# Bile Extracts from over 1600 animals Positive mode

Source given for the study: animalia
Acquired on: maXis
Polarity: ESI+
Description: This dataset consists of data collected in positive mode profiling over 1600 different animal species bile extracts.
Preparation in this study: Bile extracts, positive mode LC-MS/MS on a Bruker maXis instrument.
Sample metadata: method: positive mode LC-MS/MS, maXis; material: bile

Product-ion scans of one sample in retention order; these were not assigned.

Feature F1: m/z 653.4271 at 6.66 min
'121.027','2';'135.008','3';'184.073','12';'308.068','2';'561.674','2';'653.424','100'

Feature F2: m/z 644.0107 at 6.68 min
'268.985','4';'286.989','59';'287.983','4';'305.001','6';'465.234','100';'466.239','18'

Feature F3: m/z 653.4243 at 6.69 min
'120.001','2';'184.074','31';'185.039','3';'185.073','3';'246.958','2';'268.843','3';'331.173','3';'513.262','2';'590.300','3';'653.426','100'

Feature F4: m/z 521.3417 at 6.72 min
'104.102','10';'135.000','4';'184.073','41';'186.067','3';'195.003','3';'339.297','3';'341.311','3';'381.195','3';'521.341','100'

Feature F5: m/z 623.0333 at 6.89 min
'289.943','8';'331.958','12';'351.959','10';'393.970','28';'413.976','14';'415.972','16';'455.985','17';'457.980','9';'475.994','28';'477.989','29';'540.007','100';'541.003','14';'558.014','26';'623.032','78'

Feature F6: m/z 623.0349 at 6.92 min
'331.951','11';'351.962','13';'373.965','10';'393.970','19';'395.963','8';'413.972','15';'415.973','17';'455.989','23';'475.999','22';'477.989','45';'540.005','83';'541.010','13';'558.018','32';'623.031','100'

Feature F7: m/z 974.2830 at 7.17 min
'158.958','6';'204.087','9';'227.936','5';'353.185','10';'353.262','100';'354.187','5';'354.237','8';'354.271','24';'355.282','5';'469.297','5';'643.890','5';'643.971','22';'644.019','34';'645.017','6'

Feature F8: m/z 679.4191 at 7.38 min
'134.999','9';'184.072','12';'200.950','12';'227.055','3';'301.180','5';'379.260','3';'677.398','4';'679.420','100'

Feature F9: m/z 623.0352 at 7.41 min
'289.939','10';'290.924','9';'331.957','10';'351.960','12';'393.973','19';'413.980','13';'415.971','15';'455.987','21';'475.993','26';'477.989','38';'540.007','100';'541.016','9';'558.018','41';'623.031','76'

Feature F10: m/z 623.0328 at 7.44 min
'289.938','12';'331.953','19';'349.968','9';'351.959','18';'393.968','39';'413.969','20';'415.967','14';'455.987','21';'475.987','24';'477.990','44';'540.003','100';'541.008','14';'558.017','39';'623.031','91'

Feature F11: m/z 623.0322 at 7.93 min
'289.944','14';'331.955','14';'351.956','14';'393.971','30';'413.985','16';'415.970','19';'455.988','23';'457.987','10';'475.998','18';'477.988','47';'540.002','100';'541.008','13';'558.019','30';'623.029','89'

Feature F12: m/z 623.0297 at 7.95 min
'269.934','10';'289.938','11';'331.952','9';'393.962','17';'413.979','14';'415.971','11';'455.989','24';'475.995','21';'477.984','33';'539.919','11';'540.003','100';'541.012','10';'558.012','24';'623.036','61'

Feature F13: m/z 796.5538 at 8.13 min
'146.978','13';'184.038','8';'184.072','100';'185.075','10';'226.950','11';'329.245','4';'612.562','7';'613.481','15';'614.482','5';'736.554','5';'737.453','5';'737.488','7';'737.565','5';'738.474','6'

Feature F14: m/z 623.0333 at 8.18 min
'289.947','11';'331.947','15';'351.948','12';'393.968','23';'395.952','15';'413.981','19';'415.968','13';'455.988','18';'475.975','15';'476.001','31';'477.985','37';'540.005','100';'558.016','28';'623.029','84'

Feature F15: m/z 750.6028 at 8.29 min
'184.070','27';'189.007','6';'200.941','5';'216.902','9';'226.943','9';'270.977','7';'294.859','5';'301.135','8';'409.318','4';'413.093','4';'413.262','100';'414.269','26';'570.514','10';'694.496','4'

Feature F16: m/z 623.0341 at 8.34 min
'329.957','13';'331.954','15';'393.962','19';'413.978','18';'415.971','21';'455.995','27';'457.990','17';'475.993','21';'477.985','44';'540.009','100';'541.002','18';'558.026','31';'620.461','13';'623.032','91'

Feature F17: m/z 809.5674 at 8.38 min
'146.983','7';'184.020','5';'184.072','100';'185.061','4';'200.949','7';'226.952','4';'336.923','7';'404.917','3';'626.570','5';'750.574','6';'809.579','30'

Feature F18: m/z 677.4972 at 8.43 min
'135.003','11';'151.070','4';'155.060','6';'158.964','9';'184.069','5';'200.951','85';'217.073','5';'226.958','12';'272.021','4';'292.955','5';'336.926','12';'362.964','4';'675.537','6';'677.500','100'

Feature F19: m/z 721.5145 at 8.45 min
'135.000','6';'174.939','7';'184.072','100';'185.075','6';'200.951','10';'226.947','4';'242.937','8';'243.948','3';'244.941','4';'244.977','8';'265.262','6';'270.982','3';'310.927','8';'721.519','93'

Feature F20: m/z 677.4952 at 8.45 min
'98.981','4';'134.998','3';'184.053','5';'184.073','17';'200.950','57';'201.953','5';'226.950','8';'268.918','4';'270.975','6';'336.916','3';'404.903','4';'639.457','4';'675.511','4';'677.493','100'

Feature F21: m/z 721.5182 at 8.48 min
'158.962','3';'174.952','6';'184.070','54';'185.071','3';'200.950','11';'242.937','3';'244.978','5';'252.258','4';'264.267','4';'265.263','4';'266.273','4';'310.936','3';'719.510','3';'721.522','100'

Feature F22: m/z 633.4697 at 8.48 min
'158.966','7';'173.044','2';'185.886','2';'190.921','2';'200.957','3';'226.878','5';'226.951','18';'264.270','2';'294.869','5';'294.933','2';'352.238','2';'507.314','2';'568.802','2';'633.471','100'

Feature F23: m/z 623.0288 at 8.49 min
'216.921','13';'226.953','16';'265.940','13';'287.946','15';'331.954','17';'393.968','27';'415.978','12';'455.991','19';'475.999','17';'477.980','33';'540.004','98';'541.012','13';'558.006','32';'623.033','100'

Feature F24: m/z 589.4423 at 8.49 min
'127.152','4';'158.962','3';'171.067','3';'184.880','3';'188.065','4';'200.949','4';'252.874','5';'253.089','3';'317.191','3';'320.858','3';'335.218','3';'463.303','3';'587.390','3';'589.444','100'

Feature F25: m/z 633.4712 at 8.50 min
'140.067','2';'141.094','2';'158.960','5';'171.063','3';'200.935','4';'216.096','3';'226.867','5';'226.952','17';'234.948','4';'260.939','2';'261.097','3';'282.278','2';'362.847','3';'633.471','100'

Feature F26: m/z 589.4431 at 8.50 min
'107.962','5';'184.070','3';'184.884','4';'185.886','3';'200.947','4';'249.917','3';'252.869','3';'294.906','3';'320.864','4';'335.199','4';'346.785','3';'463.308','3';'587.307','3';'589.448','100'

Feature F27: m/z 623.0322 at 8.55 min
'200.950','12';'216.920','12';'289.936','10';'311.952','14';'353.957','11';'393.969','31';'413.985','14';'415.970','17';'455.977','19';'475.994','13';'477.986','42';'540.004','100';'558.009','27';'623.034','66'

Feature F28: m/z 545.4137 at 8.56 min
'135.001','13';'184.886','8';'185.887','6';'211.121','4';'216.915','5';'226.877','6';'238.966','6';'293.119','6';'294.133','4';'294.898','4';'296.874','5';'362.854','6';'545.417','100'

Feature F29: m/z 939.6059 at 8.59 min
'158.941','1';'158.967','1';'200.944','1';'219.184','1';'226.953','1';'305.973','1';'326.905','1';'336.926','1';'394.898','1';'404.908','1';'661.430','1';'662.397','1';'937.581','5';'939.595','100'

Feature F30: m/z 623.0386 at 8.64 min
'158.962','17';'226.952','14';'331.953','19';'393.970','19';'413.963','17';'415.978','11';'455.989','25';'457.985','11';'475.995','29';'477.991','22';'540.000','85';'541.009','12';'558.020','25';'623.039','100'

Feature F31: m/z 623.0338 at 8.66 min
'125.987','21';'158.963','16';'200.954','15';'216.924','10';'226.951','21';'393.971','42';'413.968','15';'415.974','17';'455.985','26';'475.994','17';'477.988','49';'540.007','100';'558.020','24';'623.031','80'

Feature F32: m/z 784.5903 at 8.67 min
'174.957','6';'184.072','100';'200.954','13';'226.910','4';'226.952','7';'242.938','5';'244.975','4';'310.925','13';'378.914','6';'380.952','4';'446.896','6';'459.226','3';'782.593','3';'784.597','36'

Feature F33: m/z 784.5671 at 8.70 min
'146.981','5';'158.962','6';'174.945','10';'184.073','100';'185.073','8';'200.955','12';'226.951','13';'242.943','4';'244.979','4';'310.891','5';'310.933','9';'362.909','4';'378.919','11';'514.888','3'

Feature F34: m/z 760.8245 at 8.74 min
'134.997','6';'158.963','6';'184.034','10';'184.071','100';'185.074','6';'200.952','14';'216.924','19';'226.951','22';'277.206','9';'286.967','7';'352.881','5';'420.906','4';'617.482','5';'617.520','7'

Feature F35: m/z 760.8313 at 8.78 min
'158.968','7';'177.166','5';'184.072','100';'185.072','6';'200.952','18';'216.921','13';'218.920','5';'226.951','33';'277.206','7';'284.906','5';'310.929','5';'352.908','5';'420.877','5';'617.528','9'

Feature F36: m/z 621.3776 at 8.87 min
'263.195','9';'313.179','100';'314.182','23';'315.163','7';'393.972','5';'415.974','4';'477.960','5';'477.988','7';'540.007','17';'553.387','43';'554.387','13';'555.410','5';'558.018','5';'619.493','9'

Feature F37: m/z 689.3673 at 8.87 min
'184.072','8';'216.926','4';'226.944','10';'263.198','8';'282.804','3';'313.177','100';'314.133','5';'314.174','18';'315.162','4';'315.195','6';'553.332','10';'553.394','45';'554.397','20';'555.389','3'

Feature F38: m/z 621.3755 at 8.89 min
'226.946','8';'313.177','100';'314.177','16';'315.166','7';'351.959','11';'393.944','8';'413.956','9';'476.000','13';'477.993','19';'540.006','33';'553.397','32';'554.389','15';'558.019','9';'619.490','10'

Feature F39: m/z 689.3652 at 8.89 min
'158.964','10';'184.068','9';'200.942','8';'213.006','7';'216.936','8';'226.949','28';'263.203','11';'313.178','100';'314.176','18';'315.183','16';'352.867','7';'553.397','53';'554.390','20';'555.387','12'

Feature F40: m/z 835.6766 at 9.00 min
'135.004','12';'184.076','16';'200.953','13';'226.948','100';'270.966','10';'362.885','14';'362.925','25';'430.895','13';'430.922','16';'652.589','34';'653.613','20';'766.574','11';'776.585','23';'835.678','12'

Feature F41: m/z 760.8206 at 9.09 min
'158.962','24';'184.071','95';'200.953','36';'216.923','57';'217.930','8';'218.905','12';'218.967','8';'226.912','14';'226.950','100';'227.951','8';'270.981','11';'286.970','8';'352.905','16';'758.650','7'

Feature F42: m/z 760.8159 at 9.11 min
'135.003','10';'158.961','21';'184.033','8';'184.072','47';'200.951','16';'216.922','49';'218.918','12';'226.951','100';'294.927','8';'299.190','7';'352.897','11';'362.928','9';'420.868','8';'452.858','9'

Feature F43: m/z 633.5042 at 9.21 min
'135.001','4';'158.928','6';'158.961','25';'226.948','46';'319.219','10';'321.240','11';'362.906','5';'377.260','9';'630.487','4';'631.293','5';'631.361','4';'631.403','12';'631.491','72';'633.498','100'

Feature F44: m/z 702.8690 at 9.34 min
'158.945','8';'158.964','18';'159.966','4';'184.071','8';'200.951','9';'226.888','5';'226.949','100';'227.955','4';'294.921','6';'324.901','4';'362.929','6';'632.478','4';'699.508','14';'700.522','14'

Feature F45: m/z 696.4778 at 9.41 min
'158.963','19';'174.951','5';'200.950','9';'216.921','24';'218.919','9';'226.911','5';'226.950','29';'294.934','4';'352.891','4';'362.910','4';'560.500','100';'561.512','37';'562.479','5';'562.522','9'

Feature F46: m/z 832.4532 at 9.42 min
'146.981','8';'158.964','38';'184.071','7';'200.947','13';'216.920','11';'218.926','6';'226.948','100';'227.930','6';'294.941','8';'354.958','6';'420.886','8';'422.889','8';'560.491','13';'776.594','6'

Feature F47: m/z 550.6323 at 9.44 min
'158.962','6';'162.062','5';'216.921','7';'299.350','4';'313.180','6';'550.627','100'

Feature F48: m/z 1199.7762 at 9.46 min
'226.953','2';'348.987','1';'354.896','2';'388.850','1';'420.893','1';'498.881','1';'556.819','1';'624.829','2';'734.862','1';'844.529','1';'1197.627','2';'1197.720','3';'1197.786','5';'1199.778','100'

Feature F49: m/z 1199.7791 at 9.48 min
'158.967','2';'200.941','1';'226.921','4';'226.954','8';'344.818','1';'362.925','3';'430.918','3';'556.871','3';'726.794','2';'799.580','1';'1197.671','2';'1197.745','5';'1199.773','100'

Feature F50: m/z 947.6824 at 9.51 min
'158.962','11';'200.949','24';'216.923','7';'216.950','7';'218.920','8';'226.949','34';'270.956','6';'270.979','10';'336.869','11';'336.924','21';'395.862','7';'404.909','10';'472.904','13';'947.687','100'

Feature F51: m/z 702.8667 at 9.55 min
'135.000','6';'158.962','32';'184.071','8';'200.949','7';'226.949','100';'227.954','6';'242.940','5';'294.936','7';'362.928','11';'430.840','5';'430.913','5';'645.307','6';'645.366','20';'646.368','9'

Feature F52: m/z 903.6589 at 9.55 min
'158.962','21';'165.089','4';'200.952','12';'216.918','10';'226.951','100';'270.982','6';'294.941','5';'336.921','9';'362.923','7';'430.912','17';'562.495','5';'633.507','7';'835.683','5';'903.658','83'

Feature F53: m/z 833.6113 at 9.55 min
'158.960','51';'200.952','17';'216.919','13';'218.923','9';'226.898','12';'226.951','87';'244.964','7';'286.037','6';'294.932','6';'362.910','6';'562.473','6';'562.512','8';'776.597','6';'833.612','100'

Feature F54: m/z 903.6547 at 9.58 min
'158.914','5';'158.957','17';'200.952','8';'216.924','8';'226.951','100';'227.919','6';'260.961','5';'294.930','8';'311.921','6';'362.926','18';'430.907','35';'498.889','5';'563.516','5';'903.659','55'

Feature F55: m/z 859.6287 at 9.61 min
'134.999','9';'158.965','20';'200.942','15';'216.920','19';'218.921','6';'226.947','34';'244.985','6';'336.934','6';'352.902','11';'380.945','12';'404.908','6';'420.884','10';'472.902','7';'859.630','100'

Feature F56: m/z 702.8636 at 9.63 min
'135.004','4';'158.962','14';'200.948','8';'202.994','3';'226.951','100';'294.938','7';'362.929','5';'430.921','3';'645.374','5'

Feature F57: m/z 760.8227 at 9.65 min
'158.945','10';'158.964','12';'174.955','7';'184.060','12';'200.954','12';'216.919','53';'218.919','15';'226.950','100';'294.945','8';'352.872','22';'353.908','10';'354.892','14';'362.919','14';'422.856','7'

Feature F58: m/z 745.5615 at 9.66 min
'135.002','7';'158.960','13';'161.014','5';'200.952','100';'226.950','37';'266.845','5';'270.978','22';'284.259','4';'298.022','4';'336.918','25';'404.901','16';'406.930','4';'674.630','4';'745.556','91'

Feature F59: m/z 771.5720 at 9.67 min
'135.006','2';'158.964','23';'184.076','3';'200.947','10';'226.950','81';'227.956','4';'294.933','10';'362.898','3';'362.928','9';'430.853','3';'430.912','6';'437.184','3';'768.134','3';'771.575','100'

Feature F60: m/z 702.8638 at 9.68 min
'158.962','30';'184.069','3';'200.949','4';'216.913','7';'226.950','100';'227.949','4';'294.937','5';'362.893','4';'362.930','8'

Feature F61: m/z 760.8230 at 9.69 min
'158.959','16';'184.070','9';'200.949','25';'216.925','36';'218.914','8';'226.949','100';'270.972','7';'286.901','5';'336.912','5';'342.864','5';'352.896','12';'354.880','9';'362.927','11';'420.879','13'

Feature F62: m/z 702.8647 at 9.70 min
'158.962','25';'184.071','7';'185.081','3';'200.950','5';'226.950','100';'294.899','3';'362.926','7'

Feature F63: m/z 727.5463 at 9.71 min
'135.002','3';'200.954','6';'216.918','8';'226.949','13';'250.870','4';'252.881','3';'260.939','3';'270.983','5';'659.530','5';'685.450','10';'686.379','4';'686.433','3';'687.464','3';'727.548','100'

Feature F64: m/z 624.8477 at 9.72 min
'158.960','20';'200.949','16';'216.921','28';'218.915','12';'226.950','47';'311.302','15';'312.005','7';'340.354','10';'477.992','10';'539.978','11';'540.018','18';'621.900','6';'622.033','100';'623.023','21'

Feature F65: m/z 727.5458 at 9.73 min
'135.005','3';'158.966','6';'200.950','7';'216.918','8';'226.947','9';'227.954','4';'252.858','3';'270.978','3';'324.876','3';'327.201','3';'336.917','3';'568.349','3';'685.438','13';'727.544','100'

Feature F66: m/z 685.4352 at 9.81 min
'683.522','2';'685.435','100'

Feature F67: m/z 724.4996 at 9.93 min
'588.538','13';'589.520','6';'685.435','100';'686.438','34';'687.447','5'

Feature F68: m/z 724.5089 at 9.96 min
'216.928','5';'226.949','8';'588.532','17';'589.540','8';'685.437','100';'686.446','36';'687.448','5'

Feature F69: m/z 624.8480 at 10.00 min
'158.964','22';'200.942','8';'216.921','31';'218.920','6';'226.949','38';'311.297','11';'393.968','7';'413.971','6';'477.974','7';'540.001','20';'558.014','15';'621.922','7';'622.025','100';'623.031','27'

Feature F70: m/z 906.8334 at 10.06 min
'158.965','7';'162.055','4';'200.950','12';'216.923','10';'218.918','4';'226.950','100';'227.956','8';'273.021','4';'294.943','11';'298.033','5';'362.918','25';'404.925','6';'430.912','18';'498.896','11'

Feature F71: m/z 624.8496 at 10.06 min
'158.963','18';'200.951','12';'216.921','34';'218.916','14';'226.949','33';'311.298','9';'340.362','13';'475.979','7';'477.994','9';'539.944','7';'540.011','13';'558.014','6';'622.030','100';'623.023','11'

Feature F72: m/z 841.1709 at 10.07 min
'134.999','4';'158.960','12';'162.052','3';'200.953','3';'226.901','5';'226.950','100';'227.952','4';'294.939','9';'362.925','40';'430.911','16';'431.925','4';'498.897','4';'839.079','5';'839.178','24'

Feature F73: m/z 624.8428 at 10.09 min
'158.960','34';'200.952','21';'216.918','43';'218.909','15';'226.948','74';'393.970','12';'456.001','9';'477.991','7';'539.945','9';'539.998','24';'541.004','9';'621.920','17';'622.023','100';'623.040','47'

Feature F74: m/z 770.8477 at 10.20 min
'158.964','13';'226.950','100';'227.955','4';'362.922','12';'430.912','7';'634.563','5';'635.584','4'

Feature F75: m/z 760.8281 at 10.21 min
'135.000','8';'158.966','15';'200.946','13';'201.958','6';'216.921','52';'218.918','6';'226.952','100';'270.974','10';'294.939','6';'352.900','18';'362.924','7';'420.880','8';'488.984','6';'757.606','6'

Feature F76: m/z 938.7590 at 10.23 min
'158.958','13';'200.953','13';'216.916','17';'226.952','100';'227.950','11';'270.975','18';'294.928','9';'295.940','9';'326.899','12';'362.922','29';'392.892','15';'394.882','12';'396.871','9';'430.912','19'

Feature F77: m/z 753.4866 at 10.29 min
'158.960','12';'216.923','12';'226.908','5';'226.953','17';'271.968','5';'283.262','5';'617.365','7';'617.511','100';'618.430','6';'618.518','60';'619.481','5';'619.519','11';'710.335','5';'711.395','5'

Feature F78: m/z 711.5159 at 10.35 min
'135.000','5';'158.024','6';'158.963','15';'160.974','7';'200.948','26';'226.948','18';'243.941','9';'244.988','6';'373.214','5';'379.943','6';'643.527','100';'644.487','11';'644.534','22';'645.520','5'

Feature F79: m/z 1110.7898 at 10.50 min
'226.950','100';'294.932','18';'336.923','7';'362.928','50';'430.911','50';'498.857','11';'498.897','30';'499.889','8';'566.890','24';'634.840','8';'702.782','10';'836.672','16';'838.848','8';'907.792','8'

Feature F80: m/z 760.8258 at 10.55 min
'158.965','15';'174.960','7';'184.073','10';'200.952','17';'216.914','24';'218.924','13';'226.949','100';'227.957','6';'270.977','9';'285.921','8';'286.963','7';'336.920','8';'352.893','18';'420.881','19'

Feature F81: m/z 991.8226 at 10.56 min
'134.999','13';'158.960','23';'200.950','10';'226.951','100';'243.936','8';'270.982','7';'336.917','7';'362.908','10';'378.911','8';'379.917','11';'380.949','7';'430.914','12';'447.897','7';'989.148','10'

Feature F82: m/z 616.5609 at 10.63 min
'134.977','4';'216.923','7';'226.950','5';'299.071','4';'352.937','4';'356.299','4';'616.554','100'

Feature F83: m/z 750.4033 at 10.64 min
'135.003','3';'158.963','6';'226.951','10';'270.967','4';'616.412','3';'616.562','29';'617.521','7';'693.354','5';'709.206','5';'709.377','100';'710.382','45';'711.220','3';'711.379','51';'712.388','21'

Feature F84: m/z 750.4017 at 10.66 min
'135.003','6';'158.962','5';'216.924','9';'226.948','20';'270.973','11';'616.560','20';'617.573','7';'709.263','11';'709.376','100';'710.376','50';'711.255','5';'711.380','56';'712.373','23';'750.398','6'

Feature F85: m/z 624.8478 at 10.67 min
'158.965','21';'200.946','10';'202.994','6';'216.916','14';'226.951','52';'270.984','7';'294.933','7';'331.946','7';'477.978','7';'540.009','21';'541.003','8';'558.015','16';'622.031','100';'623.026','29'

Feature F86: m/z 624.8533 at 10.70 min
'158.963','13';'200.949','10';'216.921','20';'218.921','7';'226.950','54';'268.927','6';'393.968','6';'475.993','8';'539.985','15';'557.997','7';'621.841','6';'621.903','10';'622.035','100';'623.031','23'

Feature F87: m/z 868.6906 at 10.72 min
'134.985','7';'158.963','21';'200.948','9';'226.949','100';'270.960','12';'294.943','6';'362.917','17';'396.877','7';'430.912','24';'460.949','5';'616.574','7';'624.853','7';'801.567','6';'868.687','88'

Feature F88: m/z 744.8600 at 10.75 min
'135.000','24';'158.962','14';'200.952','100';'201.954','6';'226.945','24';'265.961','7';'268.932','8';'270.972','44';'271.986','6';'308.000','6';'336.934','36';'346.914','6';'404.913','15';'406.943','8'

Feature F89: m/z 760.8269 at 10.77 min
'158.964','26';'184.076','8';'200.955','15';'216.919','35';'218.919','22';'226.952','100';'243.938','8';'270.980','15';'284.876','10';'284.915','8';'352.904','20';'354.896','14';'420.858','11';'505.346','8'

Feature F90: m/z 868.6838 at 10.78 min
'158.959','9';'200.957','12';'216.920','9';'226.949','100';'294.941','13';'336.933','8';'342.922','7';'362.916','16';'392.904','7';'404.939','9';'430.908','17';'472.896','8';'498.881','8';'868.688','75'

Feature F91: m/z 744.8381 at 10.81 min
'135.004','30';'158.966','14';'174.938','6';'200.949','100';'202.952','9';'226.948','36';'243.953','9';'270.974','55';'336.859','8';'336.919','27';'362.926','5';'386.838','6';'404.921','9';'472.884','5'
